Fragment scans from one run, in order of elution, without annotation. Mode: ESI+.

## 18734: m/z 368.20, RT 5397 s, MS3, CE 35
156.1214; 2
256.2610; 4
340.1406; 100

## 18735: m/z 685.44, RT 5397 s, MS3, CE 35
325.9222; 35
360.5207; 10
395.1610; 33
413.4826; 13
423.1243; 28
441.4778; 100
455.4114; 21
459.3213; 15
536.3066; 8
554.0678; 99
667.6542; 23

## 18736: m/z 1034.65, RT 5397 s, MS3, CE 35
576.1915; 21
665.2585; 35
667.3951; 6
685.2122; 87
772.3784; 73
790.5092; 17
847.6366; 21
866.3384; 26
885.2244; 11
903.5884; 44
905.7771; 32
921.5532; 16
1016.7162; 100

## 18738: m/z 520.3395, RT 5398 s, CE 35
184.0694; 14
502.5168; 100

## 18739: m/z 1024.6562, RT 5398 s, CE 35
328.1153; 13
364.0542; 29
425.4595; 25
441.4992; 47
484.7284; 31
552.3741; 42
568.2963; 38
572.2677; 38
667.3185; 39
670.2391; 12
673.8490; 51
685.4645; 75
687.6657; 43
688.5430; 42
782.3275; 19
824.4232; 41
877.5815; 40
885.8364; 22
895.7568; 16
896.3796; 10
909.6067; 20
963.4281; 13
990.8939; 24
1008.2781; 100
1017.4506; 19

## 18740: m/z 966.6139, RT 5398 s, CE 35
300.1161; 2
395.2149; 3
413.2900; 3
441.2817; 3
508.3577; 8
526.1578; 8
536.1672; 4
554.1556; 6
572.3438; 2
589.1597; 2
607.3250; 6
625.2858; 5
641.4758; 2
649.3856; 3
667.5944; 7
685.4849; 100
708.3190; 2
722.2835; 8
738.4390; 7
807.4574; 8
817.4329; 3
835.5226; 15
853.4813; 12
930.5876; 3
938.6432; 4
948.5180; 39

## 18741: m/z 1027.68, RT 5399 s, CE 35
326.6761; 11
424.2592; 6
492.4980; 10
530.9744; 8
563.4679; 16
647.4327; 13
668.3530; 10
685.8864; 22
686.7896; 7
688.4633; 12
730.0896; 11
771.5896; 11
782.6218; 8
812.3105; 6
815.5829; 58
817.7268; 7
823.6372; 22
878.4895; 21
883.8623; 14
896.4484; 31
938.5853; 36
945.7855; 23
948.4127; 17
953.7522; 8
977.7969; 25
983.4885; 29
984.5398; 26
1009.5729; 100

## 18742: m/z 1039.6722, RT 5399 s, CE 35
467.4798; 3
502.5437; 39
520.4070; 100
526.3920; 4
534.4777; 5
544.7867; 3
581.7214; 2
599.4459; 3
606.1474; 4
623.3945; 6
649.1823; 2
662.6025; 2
671.2404; 5
671.9055; 6
685.3248; 5
686.5046; 7
687.3225; 2
791.7350; 2
810.4860; 2
811.4210; 2
823.6113; 3
861.5203; 4
907.6283; 5
908.5742; 2
1003.5208; 7
1009.4934; 2
1020.5540; 9
1021.6570; 14

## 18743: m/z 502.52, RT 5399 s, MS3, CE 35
180.9295; 2
443.2872; 100

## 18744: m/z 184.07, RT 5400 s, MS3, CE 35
59.7366; 7
69.8963; 4
85.9823; 100
125.0263; 26
153.5401; 2

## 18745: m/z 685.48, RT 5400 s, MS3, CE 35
201.1908; 6
227.1263; 18
280.9245; 9
328.1136; 17
341.8437; 6
360.2605; 19
394.9130; 21
413.2955; 10
422.7327; 8
423.4417; 22
437.2664; 4
441.1592; 100
455.2969; 49
459.4862; 17
467.6344; 7
507.6415; 12
508.2983; 22
509.3727; 16
526.5118; 23
536.2736; 33
552.4913; 10
553.8076; 4
554.4284; 82
572.6434; 5
622.4125; 4
639.6033; 5
649.5801; 5
667.5800; 54

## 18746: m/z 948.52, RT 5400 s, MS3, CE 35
378.2996; 8
408.4349; 7
424.4118; 5
441.2264; 6
461.7590; 5
490.2272; 8
507.9456; 7
536.1655; 13
554.4167; 9
589.0840; 26
589.8555; 6
625.3268; 8
653.8323; 5
667.4384; 100
704.5399; 15
718.5218; 16
720.4669; 27
736.5944; 10
771.4719; 8
777.8691; 5
789.3409; 21
807.4888; 8
817.4485; 47
835.9040; 6
861.4446; 9
903.4890; 6
920.6309; 9
930.5826; 70

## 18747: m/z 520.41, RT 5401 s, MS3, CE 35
184.1063; 22
502.4451; 100

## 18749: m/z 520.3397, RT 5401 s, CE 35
184.0206; 16
502.4037; 100

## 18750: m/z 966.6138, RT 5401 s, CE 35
395.2208; 4
413.1442; 2
441.2985; 7
455.2864; 2
459.3336; 2
508.3150; 3
526.3746; 11
536.3015; 5
554.3283; 6
572.3593; 2
607.3845; 5
625.2879; 6
639.4529; 2
667.5668; 12
685.4626; 100
704.2779; 2
722.3241; 5
738.6744; 7
740.2643; 3
807.4879; 13
817.4654; 5
835.4952; 16
853.5624; 17
930.5753; 3
938.5928; 3
948.4691; 43

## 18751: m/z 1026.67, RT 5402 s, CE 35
357.1795; 6
402.3616; 5
454.0434; 3
455.3958; 4
467.1306; 7
552.2749; 6
616.5887; 7
646.2744; 6
648.6306; 16
666.6987; 7
667.4832; 9
683.2859; 3
684.4353; 7
685.4802; 12
727.8490; 13
766.6997; 4
846.7891; 11
857.4298; 27
895.5294; 3
906.6196; 17
950.8961; 9
968.8611; 4
972.5309; 10
990.7020; 16
1008.6239; 100

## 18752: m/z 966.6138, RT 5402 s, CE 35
395.2180; 6
413.3210; 5
441.3165; 9
508.0601; 7
526.2026; 11
527.2006; 8
554.4027; 6
608.2236; 5
625.3660; 8
626.1712; 7
667.4584; 6
668.5451; 6
685.4259; 100
686.5479; 81
705.4986; 5
723.3886; 6
739.4201; 9
790.1351; 6
807.5396; 11
808.5026; 12
835.3371; 15
836.4926; 25
852.7712; 5
853.4916; 12
854.5377; 20
931.3788; 6
948.6354; 25
949.5522; 53

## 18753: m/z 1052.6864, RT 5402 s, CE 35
441.3911; 6
442.2316; 6
481.2435; 5
482.3400; 6
554.3784; 6
594.4124; 10
595.3002; 10
612.4224; 4
667.3954; 7
668.4261; 10
685.4413; 69
686.5399; 57
693.2966; 9
694.1832; 8
791.3668; 5
824.8176; 5
825.7244; 8
894.4191; 5
903.6692; 7
904.6049; 12
921.6174; 10
922.6106; 23
940.7202; 4
1017.0848; 6
1017.7439; 9
1025.7646; 4
1034.6665; 21
1035.6526; 100

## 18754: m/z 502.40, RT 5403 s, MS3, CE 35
443.3049; 100

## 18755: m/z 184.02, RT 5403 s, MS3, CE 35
55.8761; 2
59.9819; 10
71.1968; 5
85.9339; 100
124.9819; 38
166.0500; 5

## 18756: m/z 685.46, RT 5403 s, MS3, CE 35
227.0600; 6
229.1404; 4
282.9172; 4
328.1992; 7
342.1700; 5
395.3468; 22
413.2747; 4
423.1747; 20
437.0126; 2
441.3396; 100
455.2279; 15
459.3221; 12
508.2050; 19
509.2901; 4
526.2952; 25
536.3553; 18
540.3333; 2
549.8215; 2
550.7597; 2
552.3973; 2
554.3013; 47
568.5396; 6
572.4117; 10
580.6496; 3
622.1540; 5
639.4740; 6
649.6053; 4
667.4499; 28

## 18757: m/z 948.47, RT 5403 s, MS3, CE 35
349.0850; 8
377.3179; 9
395.2621; 9
437.2344; 7
490.2585; 46
508.1477; 15
554.4955; 11
589.3369; 39
603.2966; 9
607.5124; 22
625.2000; 9
650.8156; 8
667.5494; 100
677.4504; 10
704.4058; 31
719.4527; 13
720.5814; 21
722.6779; 8
789.4971; 59
807.5549; 10
815.6455; 10
817.4398; 44
831.5078; 9
832.6955; 8
835.5026; 51
861.5851; 14
920.5093; 10
930.3120; 37

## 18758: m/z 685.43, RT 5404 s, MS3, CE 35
201.1758; 3
227.0399; 7
228.9944; 19
328.1339; 28
342.3182; 17
360.2300; 3
395.2236; 23
409.3314; 5
413.0940; 5
423.2757; 60
437.2137; 10
439.1508; 8
441.3409; 100
455.2874; 25
459.2471; 25
467.2153; 3
508.1373; 31
509.2945; 7
526.4622; 21
532.9382; 6
536.3654; 57
554.3878; 87
568.5628; 3
572.4177; 8
622.3529; 4
639.4852; 8
649.4214; 12
667.4874; 53

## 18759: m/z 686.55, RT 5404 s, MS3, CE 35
228.0782; 14
282.2206; 9
326.1849; 8
326.9328; 5
343.1727; 15
395.2449; 12
396.1851; 23
424.3843; 9
436.6147; 7
441.2101; 48
442.3295; 69
455.4000; 25
459.7228; 18
497.6920; 10
508.2331; 11
509.5753; 19
519.6935; 22
526.3610; 34
527.3679; 10
537.4588; 11
554.2192; 7
555.3859; 64
568.4623; 18
569.4289; 14
573.2872; 11
623.2275; 16
650.4966; 27
668.4502; 100

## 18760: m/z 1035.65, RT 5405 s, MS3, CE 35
307.4213; 8
360.6386; 16
368.6268; 13
442.3805; 10
459.9788; 10
482.7047; 14
500.5480; 19
509.3778; 11
576.2231; 12
621.5994; 24
668.6990; 7
678.1528; 9
685.7445; 61
686.6879; 26
694.3771; 21
711.1079; 11
735.3422; 16
751.7432; 30
763.2619; 35
789.4911; 27
809.2822; 17
825.8033; 14
886.6729; 16
903.4562; 18
904.5277; 57
919.8563; 14
922.2190; 100
1017.4119; 62

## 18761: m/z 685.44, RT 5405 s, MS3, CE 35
226.9532; 20
342.5571; 37
394.3597; 31
395.2408; 29
413.1384; 9
423.1109; 38
425.6199; 8
441.3279; 100
508.1163; 12
525.7375; 23
536.2556; 87
554.5175; 59
578.2545; 26
648.9056; 14
649.5142; 21

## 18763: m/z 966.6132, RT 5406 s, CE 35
395.1853; 5
413.2002; 3
441.2443; 8
455.2026; 2
508.0512; 7
526.3937; 9
536.2131; 4
554.4718; 7
607.2589; 6
625.3893; 10
667.3445; 10
685.5112; 100
704.2910; 2
722.3327; 6
738.5472; 9
740.3049; 3
807.5890; 8
817.3630; 5
835.4450; 17
851.4892; 2
853.5724; 16
930.6121; 3
938.4949; 6
948.6097; 53

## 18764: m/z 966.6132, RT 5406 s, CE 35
441.2839; 10
509.3421; 4
526.0681; 13
526.7297; 4
527.3378; 5
536.3105; 5
554.4548; 7
607.3787; 6
625.1293; 10
626.4254; 9
650.4398; 4
667.3515; 8
668.4108; 17
685.4883; 100
686.4880; 88
723.4979; 7
738.4885; 7
739.5098; 8
807.4328; 10
808.3253; 8
818.2785; 8
835.4727; 17
836.5217; 18
853.4979; 10
854.4398; 16
931.6490; 6
948.5541; 23
949.6494; 69

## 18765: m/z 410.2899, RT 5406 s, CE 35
130.0169; 10
147.9312; 20
245.2694; 14
263.1942; 39
329.3188; 3
346.3657; 6
364.3470; 28
374.1311; 2
392.2718; 100

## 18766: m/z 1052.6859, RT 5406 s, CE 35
369.3606; 5
441.3618; 11
463.1890; 6
508.7599; 6
536.1191; 6
554.2764; 6
555.4122; 6
576.4963; 8
594.5013; 9
667.4627; 11
675.1812; 8
685.4313; 86
686.5227; 86
693.3167; 7
694.4254; 6
824.6615; 9
825.7408; 10
875.9531; 5
894.7616; 6
903.3544; 4
904.6141; 12
921.6306; 10
922.6398; 18
940.5624; 15
1017.5789; 21
1025.7288; 7
1034.7886; 43
1035.7249; 100

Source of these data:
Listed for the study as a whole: food metagenome, blank sample
Acquired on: LTQ-FT (Thermo Fisher Scientific)
This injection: food: Natto; organism: food metagenome
Title: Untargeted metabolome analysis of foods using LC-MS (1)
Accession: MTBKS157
